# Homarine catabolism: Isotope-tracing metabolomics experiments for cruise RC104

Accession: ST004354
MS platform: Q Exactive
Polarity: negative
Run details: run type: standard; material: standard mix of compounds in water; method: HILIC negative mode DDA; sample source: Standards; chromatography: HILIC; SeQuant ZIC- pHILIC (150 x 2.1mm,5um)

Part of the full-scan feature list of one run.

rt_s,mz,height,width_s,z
1259,212.239,2.2e4,23,-
1259,123.901,1.7e4,62,-
1259,147.030,1.6e4,10,-
1259,243.932,1.1e4,10,-
1260,150.958,6.2e4,52,-
1260,61.026,2.3e4,45,-
1260,61.005,1.6e4,14,-
1260,165.019,1.2e4,19,-
1262,76.987,3.8e4,10,-
1262,210.078,1.9e4,80,-
1262,215.993,1.6e4,82,-
1262,217.073,1.2e4,9,-
1262,121.003,1.0e4,12,-
1263,76.003,3.0e4,8,-
1263,212.017,2.9e4,27,-
1263,257.947,2.2e4,38,-
1263,250.963,1.5e4,5,-
1263,288.958,1.4e4,46,-
1264,61.115,2.8e4,14,-
1264,261.913,2.1e4,9,-
1264,256.423,1.9e4,20,-
1264,61.043,1.3e4,10,-
1264,159.030,1.1e4,10,-
1264,297.398,9.5e3,9,-
1266,220.944,1.3e4,14,-
1266,243.100,1.2e4,14,-
1266,158.955,1.1e4,9,-
1267,92.974,1.7e4,50,-
1267,96.044,1.5e4,11,-
1267,256.236,1.4e4,93,-
1267,290.922,1.3e4,32,-
1267,227.057,1.3e4,9,-
1267,156.041,1.1e4,8,-
1267,114.055,1.1e4,13,-
1268,208.949,3.7e4,29,-
1268,121.028,3.5e4,5,-
1268,100.989,1.4e4,10,-
1269,212.018,3.0e4,36,-
1269,265.411,1.9e4,8,-
1269,212.026,1.7e4,183,-
1269,273.926,1.2e4,10,-
1269,135.035,9.6e3,14,-
1270,212.123,1.6e4,56,-
1270,117.091,1.4e4,19,-
1270,237.124,9.6e3,13,-
1272,141.000,7.2e4,25,-
1272,230.967,2.7e4,55,-
1272,228.089,1.7e4,25,-
1272,271.901,1.4e4,22,-
1272,112.998,1.1e4,14,-
1272,99.988,1.0e4,29,-
1273,262.414,2.3e4,11,-
1273,143.035,1.9e4,9,-
1273,170.046,1.1e4,9,-
1273,136.939,1.1e4,22,-
1273,168.960,9.6e3,25,-
1274,134.960,3.7e4,30,-
1276,61.017,7.3e4,12,-
1276,211.912,4.5e4,12,-
1276,212.239,2.0e4,8,-
1276,146.046,1.2e4,8,-
1276,119.035,1.1e4,8,-
1278,208.949,3.3e4,10,-
1278,241.923,2.8e4,24,-
1278,93.045,1.4e4,72,-
1278,211.067,1.3e4,28,-
1279,141.000,7.4e4,18,-
1279,211.279,3.8e4,15,-
1279,61.036,3.5e4,34,-
1279,264.412,2.5e4,27,-
1279,176.082,1.8e4,29,-
1279,316.901,1.7e4,33,-
1279,155.045,1.7e4,22,-
1279,176.057,1.6e4,15,-
1279,118.004,1.5e4,19,-
1279,153.066,1.3e4,12,-
1279,164.065,1.3e4,14,-
1279,122.024,1.2e4,47,-
1279,147.055,1.2e4,48,-
1279,251.921,1.2e4,15,-
1279,326.875,9.9e3,10,-
1281,201.078,3.2e4,8,-
1281,156.907,2.7e4,22,-
1281,61.003,1.9e4,90,-
1281,225.089,1.8e4,36,-
1281,183.067,1.6e4,45,-
1281,99.044,1.5e4,11,-
1281,93.000,1.4e4,49,-
1281,108.044,1.3e4,14,-
1281,74.988,1.2e4,7,-
1281,254.913,1.2e4,18,-
1281,274.909,1.0e4,10,-
1282,340.916,1.4e4,20,-
1283,235.121,1.5e4,10,-
1283,157.011,1.5e4,19,-
1283,131.997,1.4e4,47,-
1283,244.925,1.3e4,10,-
1283,126.019,1.1e4,15,-
1285,124.039,1.2e4,14,-
1285,290.922,1.2e4,14,-
1285,167.045,1.2e4,10,-
1286,212.874,4.4e4,21,-
1286,61.009,1.2e4,9,-
1287,271.901,1.6e4,6,-
1287,215.082,1.6e4,28,-
1287,122.071,1.5e4,26,-
1287,356.371,1.0e4,13,-
1288,61.017,7.3e4,6,-
1288,127.014,1.6e4,12,-
1288,250.963,1.5e4,27,-
1288,72.992,1.5e4,17,-
1288,196.062,1.2e4,5,-
1288,158.956,1.0e4,12,-
1290,121.028,3.8e4,9,-
1290,319.885,1.5e4,11,-
1290,158.016,9.8e3,7,-
1291,203.057,2.2e4,41,-
1291,184.007,1.9e4,30,-
1291,88.003,1.8e4,66,-
1291,164.065,1.1e4,15,-
1291,199.170,1.1e4,20,-
1292,211.280,4.4e4,24,-
1292,208.949,3.7e4,14,-
1292,251.423,2.1e4,10,-
1293,117.054,1.3e4,10,-
1295,73.028,4.2e4,30,-
1295,157.011,2.1e4,6,-
1295,200.094,2.1e4,11,-
1295,148.062,1.3e4,23,-
1295,219.088,1.3e4,14,-
1295,211.073,1.0e4,9,-
1296,92.013,1.2e4,7,-
1296,113.060,1.0e4,8,-
1297,61.005,1.8e4,28,-
1297,143.070,1.1e4,14,-
1298,119.024,6.6e4,75,-
1298,160.051,5.5e4,52,-
1298,212.132,3.1e4,71,-
1298,96.044,1.7e4,24,-
1298,227.057,1.5e4,16,-
1298,130.050,1.4e4,6,-
1298,131.043,1.0e4,14,-
1300,125.071,1.8e4,29,-
1301,208.949,3.4e4,14,-
1301,61.003,2.2e4,53,-
1301,254.913,1.4e4,20,-
1301,111.044,1.3e4,19,-
1301,272.899,1.3e4,11,-
1302,210.059,5.6e4,203,-
1302,158.071,1.8e4,93,-
1302,211.939,1.4e4,17,-
1302,157.086,1.1e4,24,-
1302,241.084,1.0e4,11,-
1303,150.958,5.6e4,24,-
1303,121.028,4.3e4,15,-
1303,217.073,1.5e4,27,-
1303,147.019,1.1e4,9,-
1303,246.099,1.1e4,10,-
1304,157.011,1.6e4,11,-
1304,290.922,1.4e4,15,-
1304,143.035,1.2e4,9,-
1306,61.036,1.8e4,7,-
1306,172.051,1.4e4,43,-
1306,157.997,1.0e4,13,-
1307,212.133,2.4e4,9,-
1307,112.998,1.6e4,11,-
1307,72.992,1.5e4,17,-
1307,288.909,1.0e4,9,-
1309,61.026,1.7e4,68,-
1309,251.422,1.5e4,13,-
1309,192.976,1.3e4,65,-
1309,112.003,1.1e4,14,-
1310,76.003,3.4e4,19,-
1310,258.944,1.8e4,19,-
1310,200.094,1.8e4,39,-
1310,196.062,1.7e4,9,-
1310,119.035,1.3e4,29,-
1310,149.082,1.2e4,15,-
1310,160.953,9.6e3,19,-
1311,61.115,2.5e4,11,-
1311,219.088,2.1e4,7,-
1311,300.924,2.0e4,46,-
1311,122.071,2.0e4,16,-
1311,158.035,1.9e4,85,-
1311,199.062,1.8e4,14,-
1311,98.948,1.5e4,67,-
1311,208.449,1.5e4,12,-
1311,100.989,1.1e4,18,-
1311,170.056,1.0e4,10,-
1313,211.280,4.6e4,11,-
1314,220.944,2.7e4,10,-
1314,123.030,2.6e4,24,-
1314,135.038,2.3e4,14,-
1314,162.030,1.7e4,85,-
1314,137.071,1.3e4,12,-
1314,143.045,1.0e4,26,-
1314,238.948,1.0e4,12,-
1315,221.943,2.3e4,7,-
1315,196.946,1.8e4,9,-
1316,76.987,4.3e4,16,-
1316,157.010,1.7e4,8,-
1316,109.003,1.7e4,9,-
1316,121.003,1.6e4,8,-
1316,208.936,1.3e4,14,-
1316,187.930,1.1e4,21,-
1317,101.034,4.4e4,184,-
1317,121.028,4.3e4,18,-
1317,104.024,3.8e4,31,-
1317,83.993,3.0e4,19,-
1317,160.062,2.4e4,16,-
1317,79.029,2.1e4,20,-
1317,116.958,2.0e4,88,-
1317,159.030,1.8e4,24,-
1317,207.088,1.5e4,26,-
1317,92.974,1.5e4,17,-
1317,114.055,1.5e4,50,-
1317,139.061,1.4e4,13,-
1317,237.124,1.4e4,14,-
1317,126.055,1.4e4,12,-
1317,121.059,1.3e4,20,-
1317,93.028,1.3e4,27,-
1317,96.032,1.2e4,16,-
1317,136.014,1.1e4,24,-
1319,61.036,3.7e4,7,-
1319,264.911,2.1e4,24,-
1319,158.955,1.7e4,20,-
1319,290.922,1.5e4,15,-
1320,141.000,7.1e4,37,-
1320,173.046,5.0e4,45,-
1320,212.018,2.7e4,36,-
1320,204.088,2.1e4,56,-
1320,93.000,1.5e4,22,-
1320,134.987,1.4e4,95,-
1320,172.970,1.3e4,9,-
1321,254.923,1.5e4,9,-
1323,143.035,1.9e4,35,-
1323,147.055,1.9e4,42,-
1323,92.974,1.5e4,7,-
1324,161.082,2.9e4,37,-
1324,191.093,2.2e4,45,-
1324,212.361,1.3e4,9,-
1325,61.036,4.4e4,30,-
1325,228.089,2.4e4,49,-
1325,156.041,2.0e4,39,-
1325,146.054,2.0e4,36,-
1325,167.057,1.9e4,30,-
1325,174.078,1.8e4,87,-
1325,172.051,1.8e4,28,-
1325,61.004,1.5e4,23,-
1325,179.941,1.5e4,11,-
1325,147.019,1.3e4,21,-
1325,226.073,1.3e4,19,-
1325,199.073,1.2e4,9,-
1325,90.932,1.1e4,14,-
1325,172.070,1.0e4,14,-
1327,348.881,1.6e4,19,-
1327,61.005,1.5e4,13,-
1328,76.987,6.2e4,7,-
1328,208.949,4.0e4,23,-
1328,126.019,1.6e4,6,-
1328,102.018,1.5e4,46,-
1328,106.047,1.4e4,11,-
1329,66.008,7.9e4,9,-
1329,94.003,4.2e4,7,-
1329,119.060,2.9e4,13,-
1329,258.944,1.8e4,56,-
1329,178.073,1.6e4,21,-
1329,200.057,1.6e4,29,-
1329,131.990,1.5e4,9,-
1329,90.976,1.4e4,17,-
1329,123.038,1.4e4,8,-
1329,203.057,1.4e4,24,-
1329,160.948,1.4e4,13,-
1329,176.082,1.3e4,16,-
1329,302.921,1.0e4,5,-
1330,311.398,1.5e4,16,-
1330,340.916,1.4e4,11,-
1330,99.988,1.4e4,8,-
1330,164.065,1.3e4,34,-
1330,195.947,1.2e4,13,-
1332,99.008,1.8e4,52,-
1332,296.898,1.2e4,19,-
1333,264.911,2.0e4,10,-
1333,264.412,1.6e4,10,-
1333,257.947,1.6e4,13,-
1333,220.938,1.2e4,10,-
1334,211.280,3.8e4,17,-
1334,105.935,2.2e4,6,-
1334,238.948,1.5e4,42,-
1335,211.911,5.0e4,11,-
1335,183.067,1.9e4,54,-
1335,118.004,1.5e4,20,-
1337,251.921,2.2e4,16,-
1337,92.974,2.0e4,23,-
1337,254.913,1.7e4,16,-
1337,117.091,1.5e4,24,-
1337,164.057,1.1e4,11,-
1338,253.924,1.8e4,23,-
1338,242.922,1.7e4,10,-
1338,199.170,1.6e4,24,-
1339,98.966,3.5e4,23,-
1339,157.011,2.0e4,23,-
1339,153.066,1.7e4,32,-
1339,93.000,1.5e4,20,-
1339,124.039,1.4e4,24,-
1340,166.061,6.0e4,58,-
1340,190.073,4.0e4,12,-
1340,84.044,2.0e4,15,-
1340,119.035,1.5e4,19,-
1340,288.958,1.5e4,71,-
1340,165.041,1.4e4,6,-
1340,169.051,1.4e4,27,-
1340,232.084,1.4e4,14,-
1340,112.014,1.2e4,20,-
1341,121.028,3.9e4,18,-
1341,212.131,3.0e4,18,-
1341,71.013,2.1e4,33,-
1341,311.897,1.8e4,21,-
1341,347.881,1.4e4,17,-
1341,115.006,1.1e4,14,-
1341,112.003,1.0e4,7,-
1343,153.030,2.0e4,12,-
1343,83.032,1.1e4,18,-
1344,211.280,4.5e4,11,-
1344,229.915,1.7e4,34,-
1345,74.988,1.6e4,22,-
1345,262.912,1.6e4,10,-
1345,227.057,1.5e4,38,-
1345,90.965,1.4e4,15,-
1347,79.029,2.3e4,10,-
1347,85.003,1.7e4,19,-
1347,103.014,1.4e4,18,-
1347,157.086,1.1e4,16,-
1347,124.059,9.6e3,14,-
1348,208.949,4.0e4,15,-
1348,76.003,3.5e4,8,-
1348,117.055,1.2e4,13,-
1348,192.976,1.2e4,30,-
1348,82.048,1.1e4,15,-
1349,118.008,3.3e4,13,-
1349,168.077,1.9e4,13,-
1349,109.003,1.7e4,23,-
1349,182.056,1.4e4,25,-
1349,158.016,1.2e4,33,-
1349,229.084,1.2e4,13,-
1349,158.071,1.0e4,13,-
1349,111.044,9.7e3,9,-
1350,241.923,1.9e4,26,-
1350,340.916,1.2e4,13,-
1352,141.000,6.8e4,38,-
1352,274.945,1.8e4,38,-
1352,192.963,1.1e4,13,-
1352,257.947,1.1e4,13,-
1353,187.930,1.1e4,10,-
1353,90.932,1.1e4,8,-
1354,157.011,2.0e4,12,-
1354,311.896,1.8e4,8,-
1354,253.924,1.5e4,15,-
1355,264.943,2.2e4,84,-
1355,199.062,1.4e4,25,-
1355,311.398,1.4e4,12,-
1355,113.023,1.3e4,8,-
1355,235.121,1.2e4,10,-
1355,211.787,1.1e4,25,-
1357,61.004,1.6e4,12,-
1357,169.051,1.6e4,10,-
1357,148.062,1.4e4,9,-
1357,210.078,1.3e4,24,-
1357,199.170,1.2e4,10,-
1358,264.412,1.7e4,18,-
1358,132.029,9.9e3,7,-
1361,208.949,3.6e4,13,-
1361,271.901,2.7e4,14,-
1362,264.911,2.4e4,33,-
1362,154.086,1.6e4,14,-
1362,114.055,1.4e4,41,-
1363,293.176,1.3e4,30,-
1363,254.913,1.2e4,13,-
1364,211.912,5.3e4,15,-
1364,212.131,2.8e4,46,-
1364,92.013,1.5e4,9,-
1364,160.953,1.3e4,20,-
1364,152.954,1.3e4,15,-
1364,160.948,1.2e4,16,-
1364,170.046,1.0e4,9,-
1366,242.933,2.0e4,22,-
1366,90.965,1.4e4,17,-
1366,117.091,1.4e4,23,-
1367,157.011,1.9e4,8,-
1367,316.901,1.2e4,7,-
1368,100.989,1.4e4,9,-
1368,143.070,1.1e4,24,-
1370,230.954,1.6e4,45,-
1370,187.958,1.4e4,20,-
1371,157.010,1.8e4,10,-
1371,207.088,1.6e4,9,-
1372,212.055,8.7e4,26,-
1372,179.941,2.3e4,16,-
1372,112.998,1.4e4,11,-
1373,212.874,4.7e4,28,-
